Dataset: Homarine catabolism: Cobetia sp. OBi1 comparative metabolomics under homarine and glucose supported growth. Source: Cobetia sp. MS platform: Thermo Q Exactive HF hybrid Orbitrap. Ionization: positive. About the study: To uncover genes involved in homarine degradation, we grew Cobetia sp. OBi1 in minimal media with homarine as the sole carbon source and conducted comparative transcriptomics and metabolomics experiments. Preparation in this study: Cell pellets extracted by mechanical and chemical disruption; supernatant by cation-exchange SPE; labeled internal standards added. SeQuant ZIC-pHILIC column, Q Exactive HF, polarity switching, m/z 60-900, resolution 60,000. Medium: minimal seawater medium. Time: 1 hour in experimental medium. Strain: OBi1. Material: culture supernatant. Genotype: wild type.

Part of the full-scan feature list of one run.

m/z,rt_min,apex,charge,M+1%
151.098,10.24,2.4e4,-,-
210.998,10.24,2.1e4,-,-
247.166,10.24,2.0e4,-,-
371.092,10.24,1.8e4,-,-
112.072,10.26,6.0e4,-,-
213.160,10.26,2.3e4,-,-
310.926,10.26,2.2e4,-,-
122.060,10.26,1.8e4,-,-
175.072,10.27,2.6e4,-,-
208.935,10.27,2.6e4,-,-
166.087,10.29,1.8e4,-,-
398.041,10.32,1.8e4,-,-
179.056,10.33,5.9e4,-,-
84.058,10.33,4.9e4,-,-
193.134,10.33,2.0e4,-,-
396.917,10.35,6.1e4,-,-
106.053,10.35,4.7e4,-,-
158.071,10.35,3.2e4,-,-
286.249,10.35,2.1e4,-,-
299.155,10.35,2.0e4,-,-
244.264,10.35,1.9e4,-,-
112.072,10.36,5.4e4,-,-
381.080,10.36,1.8e4,-,-
173.129,10.38,6.9e4,-,-
85.052,10.40,3.8e4,-,-
148.112,10.40,2.5e4,-,-
112.062,10.41,1.3e5,-,-
96.056,10.41,4.6e4,-,-
120.056,10.44,3.6e4,-,-
241.004,10.44,1.9e4,-,-
126.078,10.46,2.2e4,-,-
153.091,10.46,2.2e4,-,-
246.243,10.46,2.0e4,-,-
171.092,10.49,3.0e4,-,-
536.166,10.49,1.9e4,-,-
234.134,10.49,1.8e4,-,-
216.095,10.50,3.4e4,-,-
113.046,10.50,2.4e4,-,-
97.065,10.50,2.3e4,-,-
274.996,10.50,2.1e4,-,-
140.126,10.50,1.8e4,-,-
91.042,10.52,3.4e4,-,-
227.400,10.52,2.6e4,-,-
137.071,10.52,2.2e4,-,-
382.877,10.52,2.0e4,-,-
137.108,10.52,1.8e4,-,-
115.051,10.52,1.7e4,-,-
133.061,10.53,6.6e4,-,-
217.089,10.53,5.2e4,-,-
155.043,10.53,4.9e4,-,-
140.057,10.53,4.2e4,-,-
132.066,10.53,3.4e4,-,-
331.173,10.53,2.8e4,-,-
603.204,10.53,1.9e4,-,-
273.127,10.53,1.9e4,-,-
124.040,10.55,1.2e5,-,-
137.038,10.55,3.7e4,-,-
140.038,10.55,2.5e4,-,-
138.103,10.55,2.1e4,-,-
68.050,10.55,2.0e4,-,-
167.093,10.55,1.9e4,-,-
213.094,10.55,1.8e4,-,-
98.985,10.56,2.8e4,-,-
122.027,10.56,1.9e4,-,-
211.170,10.56,1.8e4,-,-
131.082,10.58,6.6e4,-,-
474.997,10.58,4.3e4,-,-
98.061,10.58,3.5e4,-,-
151.098,10.58,2.3e4,-,-
340.349,10.58,2.1e4,-,-
556.989,10.58,1.9e4,-,-
355.061,10.60,7.0e4,-,-
171.051,10.60,4.5e4,-,-
224.100,10.60,4.1e4,-,-
669.132,10.60,2.3e4,-,-
129.139,10.60,2.2e4,-,-
216.113,10.61,2.8e4,-,-
144.102,10.61,2.5e4,-,-
117.103,10.61,2.4e4,-,-
282.031,10.61,2.2e4,-,-
241.004,10.61,2.0e4,-,-
155.118,10.61,1.8e4,-,-
215.089,10.63,4.4e4,-,-
142.080,10.63,3.3e4,-,-
141.066,10.63,2.8e4,-,-
199.054,10.63,2.6e4,-,-
634.967,10.63,2.6e4,-,-
91.059,10.63,2.5e4,-,-
343.155,10.63,2.4e4,-,-
146.093,10.63,2.3e4,-,-
100.051,10.63,1.8e4,-,-
134.101,10.64,5.8e4,-,-
174.088,10.64,3.3e4,-,-
765.071,10.64,2.8e4,-,-
191.111,10.64,2.1e4,-,-
128.107,10.64,1.9e4,-,-
144.080,10.64,1.8e4,-,-
218.103,10.64,1.8e4,-,-
185.033,10.64,1.7e4,-,-
613.136,10.66,3.2e4,-,-
151.087,10.66,2.3e4,-,-
141.114,10.66,2.3e4,-,-
138.103,10.66,2.2e4,-,-
612.985,10.66,1.8e4,-,-
343.055,10.67,9.9e4,-,-
591.155,10.67,7.5e4,-,-
385.176,10.67,3.5e4,-,-
564.144,10.67,3.1e4,-,-
213.074,10.67,2.6e4,-,-
129.103,10.67,2.2e4,-,-
108.045,10.67,2.1e4,-,-
727.086,10.67,2.0e4,-,-
71.050,10.67,1.9e4,-,-
169.059,10.69,9.5e4,-,-
509.011,10.69,7.1e4,1,27
357.202,10.69,2.3e4,-,-
197.017,10.69,2.0e4,-,-
148.074,10.69,1.7e4,-,-
352.059,10.70,1.4e5,-,-
397.020,10.70,9.2e4,-,-
391.012,10.70,4.3e4,-,-
241.155,10.70,4.3e4,-,-
705.104,10.70,3.3e4,-,-
371.327,10.70,3.0e4,-,-
530.993,10.70,2.6e4,-,-
101.080,10.70,2.5e4,-,-
164.971,10.70,2.2e4,-,-
721.508,10.70,2.0e4,-,-
85.048,10.70,1.8e4,-,-
128.057,10.70,1.8e4,-,-
141.047,10.72,1.3e5,-,-
105.045,10.72,5.5e4,-,-
216.095,10.72,4.2e4,-,-
399.109,10.72,1.9e4,-,-
74.061,10.75,1.2e5,-,-
120.066,10.75,9.9e4,-,-
323.057,10.75,3.1e4,-,-
142.004,10.75,2.5e4,-,-
166.050,10.76,2.1e4,-,-
343.155,10.76,1.9e4,-,-
124.076,10.78,2.2e4,-,-
172.097,10.78,1.9e4,-,-
176.092,10.81,7.3e4,-,-
162.076,10.83,3.8e4,-,-
148.087,10.83,2.5e4,-,-
189.087,10.84,2.7e4,-,-
230.140,10.84,2.6e4,-,-
160.023,10.84,2.6e4,-,-
149.082,10.84,2.5e4,-,-
136.076,10.84,1.8e4,-,-
211.170,10.84,1.8e4,-,-
239.064,10.86,8.4e4,-,-
193.095,10.86,2.5e4,-,-
101.108,10.86,2.4e4,-,-
122.547,10.86,2.0e4,-,-
370.983,10.87,1.9e4,-,-
294.973,10.89,2.4e4,-,-
74.061,10.90,1.1e5,-,-
101.080,10.90,1.7e4,-,-
197.017,10.90,1.7e4,-,-
187.127,10.92,2.3e4,-,-
141.139,10.92,2.3e4,-,-
475.893,10.92,2.2e4,-,-
375.156,10.92,1.8e4,-,-
203.053,10.93,2.5e4,-,-
452.881,10.95,3.3e4,-,-
246.243,10.95,2.2e4,-,-
231.077,10.95,2.0e4,-,-
159.113,10.96,3.5e4,-,-
119.046,10.98,3.2e4,-,-
368.883,10.98,1.8e4,-,-
132.077,11.00,7.4e4,-,-
161.081,11.00,4.0e4,-,-
126.092,11.00,2.0e4,-,-
231.145,11.00,1.9e4,-,-
151.062,11.01,7.9e4,-,-
114.067,11.01,2.6e4,-,-
140.037,11.01,2.6e4,-,-
335.979,11.01,2.5e4,-,-
113.071,11.03,9.7e4,-,-
160.074,11.03,4.9e4,-,-
217.130,11.04,7.1e4,-,-
170.097,11.04,2.0e4,-,-
129.139,11.04,1.7e4,-,-
227.394,11.06,2.4e4,-,-
141.066,11.06,2.1e4,-,-
147.080,11.06,1.9e4,-,-
175.098,11.06,1.8e4,-,-
340.268,11.06,1.8e4,-,-
170.043,11.07,6.1e4,-,-
214.007,11.07,3.8e4,-,-
137.071,11.07,2.3e4,-,-
179.064,11.07,2.2e4,-,-
124.076,11.07,1.8e4,-,-
131.054,11.09,7.4e4,-,-
386.160,11.10,1.0e5,-,-
111.040,11.10,2.2e4,-,-
148.097,11.10,2.1e4,-,-
243.207,11.10,2.0e4,-,-
456.883,11.12,2.6e4,-,-
